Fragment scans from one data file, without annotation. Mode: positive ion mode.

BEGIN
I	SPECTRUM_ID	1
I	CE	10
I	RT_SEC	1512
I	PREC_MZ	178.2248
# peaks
89.0592 [9]
95.9635 [3]
111.9679 [4]
112.9665 [6]
114.9711 [13]
119.0852 [4]
127.9794 [3]
136.0479 [8]
137.0511 [10]
137.9225 [4]
137.9639 [11]
137.9872 [35]
155.9333 [13]
155.9745 [100]
END

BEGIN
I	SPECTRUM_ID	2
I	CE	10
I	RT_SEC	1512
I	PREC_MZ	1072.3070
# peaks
223.0625 [8]
239.0938 [4]
281.0503 [4]
295.1021 [3]
297.0814 [7]
299.0606 [9]
355.0689 [43]
356.0694 [6]
371.1002 [100]
372.1009 [15]
373.0794 [3]
429.0878 [23]
430.0885 [4]
445.1191 [44]
446.1197 [8]
503.1066 [10]
519.1378 [5]
END

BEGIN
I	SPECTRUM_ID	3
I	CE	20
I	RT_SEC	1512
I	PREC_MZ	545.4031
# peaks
545.4035 [100]
END

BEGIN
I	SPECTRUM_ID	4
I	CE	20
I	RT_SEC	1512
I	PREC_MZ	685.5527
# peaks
89.0591 [3]
114.0657 [6]
133.0854 [3]
221.0838 [2]
227.1999 [2]
239.0945 [2]
317.2083 [52]
318.2116 [5]
355.0696 [4]
356.0700 [3]
359.0281 [2]
360.0287 [2]
429.0884 [4]
430.0892 [6]
431.0867 [3]
685.5522 [100]
END

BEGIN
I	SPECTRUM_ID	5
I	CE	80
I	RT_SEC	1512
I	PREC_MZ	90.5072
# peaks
57.9350 [100]
END

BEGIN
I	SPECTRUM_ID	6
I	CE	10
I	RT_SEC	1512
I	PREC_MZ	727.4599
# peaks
727.4599 [100]
END

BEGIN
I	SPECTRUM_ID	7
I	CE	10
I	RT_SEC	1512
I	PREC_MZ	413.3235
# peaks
271.1539 [16]
397.2951 [23]
413.3236 [100]
END

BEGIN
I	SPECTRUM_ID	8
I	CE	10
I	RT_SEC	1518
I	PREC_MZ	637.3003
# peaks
581.2378 [17]
637.3003 [100]
END

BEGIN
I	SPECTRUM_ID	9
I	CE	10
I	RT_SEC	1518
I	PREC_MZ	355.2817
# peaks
99.8679 [3]
100.9852 [3]
103.1203 [2]
108.9778 [3]
146.9509 [2]
218.9196 [8]
222.0265 [3]
226.9511 [4]
228.9980 [55]
266.1104 [3]
286.0253 [3]
286.9562 [6]
287.9547 [9]
297.2560 [3]
308.8997 [4]
308.9370 [11]
308.9817 [2]
313.9054 [4]
331.9157 [23]
332.9160 [6]
355.2816 [100]
END

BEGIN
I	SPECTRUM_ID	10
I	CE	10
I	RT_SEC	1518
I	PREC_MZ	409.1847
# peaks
66.8952 [1]
74.9485 [1]
115.9770 [1]
119.1582 [1]
138.9885 [1]
146.8609 [1]
163.8973 [1]
166.9076 [1]
168.0957 [1]
181.0634 [1]
195.1232 [2]
205.0287 [1]
212.8433 [2]
238.0037 [2]
257.2427 [1]
261.1613 [1]
367.8128 [3]
368.8662 [2]
385.8224 [2]
407.1959 [1]
409.1842 [100]
END

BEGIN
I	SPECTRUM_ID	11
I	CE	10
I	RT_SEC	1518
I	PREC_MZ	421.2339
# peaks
103.9875 [3]
122.9964 [2]
183.1944 [3]
186.8314 [3]
213.1874 [3]
239.1492 [6]
307.8627 [3]
332.9442 [3]
348.7479 [3]
392.8307 [3]
397.8320 [3]
398.8306 [4]
408.6556 [3]
421.2332 [100]
END

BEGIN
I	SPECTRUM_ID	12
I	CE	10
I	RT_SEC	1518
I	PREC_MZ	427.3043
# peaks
72.9955 [3]
89.9796 [2]
107.9668 [3]
108.8616 [3]
128.9658 [2]
159.1690 [2]
205.8818 [3]
218.1950 [2]
262.0734 [3]
278.8932 [3]
287.1934 [3]
288.9231 [6]
292.8807 [2]
327.1136 [3]
340.1797 [4]
369.9840 [2]
403.7695 [3]
410.3501 [2]
427.3039 [100]
END

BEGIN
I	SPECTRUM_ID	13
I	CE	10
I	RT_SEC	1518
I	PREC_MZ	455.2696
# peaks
80.9479 [5]
160.1633 [3]
176.2235 [4]
186.7754 [5]
222.8823 [4]
272.0685 [4]
299.3035 [4]
306.8956 [17]
307.8939 [12]
320.8476 [5]
373.3214 [3]
388.4768 [3]
413.7625 [7]
414.7604 [9]
432.8948 [3]
455.2692 [100]
END

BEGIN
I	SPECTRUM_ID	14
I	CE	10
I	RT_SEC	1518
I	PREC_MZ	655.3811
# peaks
341.3039 [4]
529.3730 [9]
655.3812 [100]
END

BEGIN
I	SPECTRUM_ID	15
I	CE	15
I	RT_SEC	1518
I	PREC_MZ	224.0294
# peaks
114.0662 [3]
155.9747 [11]
156.9824 [9]
174.9932 [9]
177.9559 [8]
178.0973 [3]
178.9906 [11]
179.9983 [5]
182.9635 [5]
182.9854 [3]
198.0090 [5]
200.9723 [100]
224.0293 [58]
END

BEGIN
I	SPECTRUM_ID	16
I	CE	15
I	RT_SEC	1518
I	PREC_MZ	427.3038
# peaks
80.9479 [3]
97.9725 [1]
179.1316 [2]
191.0897 [2]
207.0034 [2]
220.9340 [3]
274.1425 [2]
288.9225 [8]
340.1839 [4]
342.1303 [2]
403.9233 [3]
427.3040 [100]
END

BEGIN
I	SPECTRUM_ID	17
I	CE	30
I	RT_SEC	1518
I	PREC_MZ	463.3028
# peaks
171.1374 [2]
337.1619 [1]
463.3029 [100]
END

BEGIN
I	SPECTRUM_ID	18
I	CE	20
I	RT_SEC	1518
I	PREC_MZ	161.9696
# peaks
54.9677 [29]
88.8928 [26]
105.0335 [100]
111.9685 [34]
127.0181 [71]
129.9790 [48]
138.0535 [26]
148.8213 [17]
152.9947 [46]
160.0665 [71]
END

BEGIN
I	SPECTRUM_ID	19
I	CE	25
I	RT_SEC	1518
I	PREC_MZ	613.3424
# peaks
77.9818 [4]
86.1193 [4]
207.9109 [5]
310.3651 [4]
358.7809 [4]
491.5895 [4]
575.6657 [4]
610.9219 [4]
613.3414 [100]
END

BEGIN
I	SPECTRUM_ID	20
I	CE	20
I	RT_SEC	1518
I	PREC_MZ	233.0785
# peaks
60.9523 [2]
69.0732 [4]
72.8987 [4]
96.9218 [5]
125.0555 [4]
139.8448 [4]
143.9427 [5]
163.0276 [6]
175.1313 [5]
204.0548 [5]
207.0537 [10]
209.9779 [7]
212.9227 [4]
215.0891 [11]
225.0665 [3]
230.0691 [5]
233.0788 [100]
END

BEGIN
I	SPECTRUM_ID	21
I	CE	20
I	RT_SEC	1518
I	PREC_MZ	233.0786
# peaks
55.0221 [2]
71.8826 [2]
109.0172 [4]
181.0382 [5]
204.0549 [5]
207.0539 [5]
215.0891 [5]
233.0788 [100]
END

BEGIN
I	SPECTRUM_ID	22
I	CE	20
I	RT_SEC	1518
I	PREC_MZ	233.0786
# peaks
107.8623 [5]
152.9547 [4]
163.0279 [6]
169.8361 [5]
175.1310 [5]
207.0538 [5]
209.9782 [8]
215.0890 [7]
233.0791 [100]
END

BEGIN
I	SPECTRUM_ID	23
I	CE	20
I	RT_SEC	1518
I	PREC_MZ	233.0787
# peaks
68.0628 [4]
88.9678 [5]
96.9220 [6]
99.0322 [5]
150.1756 [5]
150.8973 [3]
159.8916 [5]
163.0283 [6]
185.0266 [4]
204.0549 [8]
207.0543 [14]
209.9787 [8]
215.0901 [7]
225.8618 [5]
233.0791 [100]
END

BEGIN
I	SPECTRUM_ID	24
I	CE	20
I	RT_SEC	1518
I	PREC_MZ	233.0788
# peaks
129.9405 [3]
176.9014 [3]
178.2265 [5]
180.8768 [3]
207.0539 [7]
215.0894 [8]
230.0704 [4]
233.0788 [100]
END

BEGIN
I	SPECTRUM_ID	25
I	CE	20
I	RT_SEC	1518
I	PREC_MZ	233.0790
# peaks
96.9217 [7]
109.0459 [2]
175.1319 [6]
181.7839 [4]
182.1432 [4]
207.0542 [6]
209.9788 [7]
215.0891 [10]
226.2093 [4]
231.2568 [3]
233.0788 [100]
END

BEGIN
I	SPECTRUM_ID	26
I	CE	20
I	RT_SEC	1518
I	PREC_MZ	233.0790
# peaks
66.8984 [5]
84.9599 [12]
92.9021 [4]
96.9220 [10]
119.0016 [10]
129.9238 [4]
132.0083 [5]
133.9301 [4]
139.9880 [9]
145.0172 [6]
150.9360 [5]
151.0322 [5]
163.0283 [36]
174.1282 [6]
175.1312 [5]
176.9006 [8]
182.0116 [9]
189.0439 [25]
194.9113 [18]
203.0117 [8]
206.9113 [5]
207.0545 [26]
209.7746 [3]
209.9785 [18]
210.0060 [6]
212.9220 [9]
215.0892 [5]
217.9275 [5]
228.8974 [4]
233.0798 [100]
END

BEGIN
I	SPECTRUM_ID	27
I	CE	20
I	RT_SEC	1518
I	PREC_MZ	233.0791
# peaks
96.9218 [5]
110.0949 [2]
111.9288 [4]
125.0555 [4]
133.1016 [3]
163.0278 [10]
184.0441 [3]
189.0431 [4]
207.0540 [11]
209.9785 [8]
211.0051 [4]
215.0895 [7]
233.0791 [100]
END

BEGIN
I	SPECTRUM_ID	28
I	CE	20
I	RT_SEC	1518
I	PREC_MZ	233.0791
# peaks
52.9429 [4]
61.0193 [2]
84.9600 [5]
86.0580 [4]
96.9220 [4]
122.0916 [3]
145.0176 [5]
153.0293 [8]
163.0280 [11]
187.0498 [4]
189.0441 [5]
194.9113 [5]
199.2030 [3]
203.0112 [5]
207.0544 [4]
209.9789 [7]
215.0893 [7]
218.0367 [4]
233.0792 [100]
END

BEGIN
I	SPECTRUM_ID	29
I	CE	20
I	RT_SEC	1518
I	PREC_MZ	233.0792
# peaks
58.9613 [4]
59.0369 [4]
68.0094 [4]
84.9598 [4]
103.9127 [2]
119.0395 [2]
127.1030 [2]
151.8758 [4]
153.0284 [4]
163.0279 [12]
175.1313 [4]
182.0119 [4]
189.0435 [5]
194.9120 [8]
201.0524 [4]
206.9115 [4]
207.0542 [4]
210.8995 [6]
215.0892 [6]
233.0792 [100]
END

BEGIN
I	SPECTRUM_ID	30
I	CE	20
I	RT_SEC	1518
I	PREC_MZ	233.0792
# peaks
71.8982 [4]
96.9220 [4]
102.9824 [3]
104.9490 [2]
153.0290 [6]
163.0279 [9]
178.2272 [7]
181.0378 [2]
183.9343 [2]
186.1127 [3]
189.0445 [5]
203.0120 [4]
207.0542 [7]
209.0114 [3]
209.9790 [6]
215.0895 [4]
233.0792 [100]
END

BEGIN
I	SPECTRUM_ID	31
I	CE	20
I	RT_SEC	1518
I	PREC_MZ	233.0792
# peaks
84.9600 [4]
96.9220 [5]
100.9911 [4]
118.8968 [2]
119.0018 [3]
133.0563 [2]
139.9947 [2]
153.0292 [9]
163.0281 [14]
167.8256 [3]
178.2295 [6]
182.0113 [4]
186.0442 [3]
188.1548 [3]
189.0439 [5]
194.9118 [6]
200.0467 [3]
207.0544 [9]
209.9788 [5]
210.8994 [3]
215.0895 [7]
233.0794 [100]
END

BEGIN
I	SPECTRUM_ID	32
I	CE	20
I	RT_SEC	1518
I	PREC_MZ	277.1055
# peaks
90.9768 [3]
111.0705 [3]
117.1219 [2]
135.1171 [2]
136.9371 [2]
173.0780 [3]
178.2265 [3]
209.7566 [2]
209.8428 [2]
212.9782 [3]
219.9955 [2]
240.9392 [2]
253.8627 [3]
259.1155 [3]
269.2591 [2]
271.0773 [2]
277.1053 [100]
END

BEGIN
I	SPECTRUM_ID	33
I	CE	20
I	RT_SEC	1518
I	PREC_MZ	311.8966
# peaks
133.0860 [72]
195.2486 [65]
224.2856 [64]
247.9049 [100]
265.1588 [73]
283.1706 [86]
283.6939 [67]
284.1541 [61]
284.1711 [41]
295.7782 [62]
END

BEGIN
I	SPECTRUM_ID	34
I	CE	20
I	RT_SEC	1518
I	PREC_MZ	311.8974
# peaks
52.0414 [46]
64.0126 [49]
99.0333 [36]
112.8527 [58]
116.0085 [35]
264.9479 [64]
265.1595 [100]
270.9209 [62]
283.1711 [73]
END

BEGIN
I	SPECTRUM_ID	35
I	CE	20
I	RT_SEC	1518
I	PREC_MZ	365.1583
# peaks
52.0809 [2]
131.9161 [2]
169.8630 [2]
207.9864 [2]
209.1656 [2]
213.7976 [2]
215.8371 [2]
226.0590 [2]
243.2696 [1]
365.1575 [100]
END

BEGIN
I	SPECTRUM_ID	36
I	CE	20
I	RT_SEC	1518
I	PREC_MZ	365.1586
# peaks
183.7870 [2]
205.0115 [1]
257.2918 [2]
275.2406 [2]
294.3418 [2]
365.1576 [100]
END

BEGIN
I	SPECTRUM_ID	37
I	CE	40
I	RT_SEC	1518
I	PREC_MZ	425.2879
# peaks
80.9478 [1]
90.9766 [1]
228.9980 [1]
230.9933 [1]
425.2875 [100]
END

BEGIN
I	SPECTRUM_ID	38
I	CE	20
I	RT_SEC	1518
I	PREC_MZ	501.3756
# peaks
94.9216 [2]
101.9322 [2]
159.1459 [1]
161.1682 [2]
168.8367 [1]
187.1860 [2]
281.0714 [2]
295.6964 [2]
307.7223 [2]
358.7445 [2]
382.9018 [2]
424.3143 [2]
435.2154 [2]
442.7183 [1]
468.1106 [2]
482.8040 [2]
501.3766 [100]
END

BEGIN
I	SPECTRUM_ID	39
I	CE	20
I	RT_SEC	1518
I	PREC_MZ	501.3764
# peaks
53.0653 [2]
74.0316 [2]
151.0256 [3]
214.0183 [3]
235.2129 [3]
247.8673 [3]
366.1473 [3]
369.2532 [3]
415.2879 [3]
430.3691 [4]
485.2349 [3]
501.3761 [100]
END

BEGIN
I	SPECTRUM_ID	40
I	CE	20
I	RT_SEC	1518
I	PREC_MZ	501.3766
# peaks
72.0386 [1]
106.9833 [2]
119.0824 [1]
137.0924 [2]
176.2299 [2]
259.0365 [2]
296.8673 [2]
322.2819 [2]
331.1497 [2]
380.7001 [2]
450.0205 [2]
471.7101 [2]
489.7530 [2]
501.3764 [100]
END

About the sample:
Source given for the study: Homo sapiens
Title: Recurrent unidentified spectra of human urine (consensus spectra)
